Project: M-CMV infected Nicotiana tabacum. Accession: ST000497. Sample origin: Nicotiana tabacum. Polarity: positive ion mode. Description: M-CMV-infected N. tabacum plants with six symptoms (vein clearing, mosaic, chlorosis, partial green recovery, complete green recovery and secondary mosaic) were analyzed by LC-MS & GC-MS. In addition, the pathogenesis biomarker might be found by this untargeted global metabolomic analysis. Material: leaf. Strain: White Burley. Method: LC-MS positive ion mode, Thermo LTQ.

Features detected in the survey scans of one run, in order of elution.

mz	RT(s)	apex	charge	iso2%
285.3	309	3.5e4	-	-
321.2	309	3.2e4	-	-
330.3	309	3.0e4	-	-
667.2	309	2.8e4	-	-
799.7	309	2.8e4	1	-
231.0	309	2.7e4	-	-
882.2	309	2.5e4	-	-
666.3	309	2.3e4	-	-
794.3	309	2.1e4	-	-
570.2	309	1.9e4	-	-
293.4	309	1.7e4	-	-
414.6	309	1.6e4	-	-
575.4	309	1.6e4	-	-
419.4	309	1.5e4	-	-
885.4	309	1.4e4	-	-
884.1	309	1.3e4	-	-
488.4	309	1.2e4	-	-
755.3	309	1.2e4	-	-
673.6	309	2.5e4	-	-
879.9	309	2.4e4	-	-
501.6	309	1.6e4	-	-
802.8	309	1.5e4	-	-
369.5	309	1.4e4	-	-
729.8	309	1.2e4	-	-
795.6	309	1.2e4	-	-
684.4	309	1.1e4	-	-
908.0	309	1.1e4	-	-
677.8	309	1.1e4	-	-
790.5	309	1.1e4	-	-
454.5	309	1.0e4	-	-
612.3	309	5.5e4	1	12
257.2	309	3.1e4	-	-
553.6	309	1.0e4	-	-
713.2	310	5.2e4	-	-
639.6	310	3.2e4	-	-
452.2	310	1.4e4	-	-
904.1	310	1.4e4	-	-
172.2	310	1.2e4	-	-
258.2	310	1.2e4	-	-
686.5	310	1.1e4	-	-
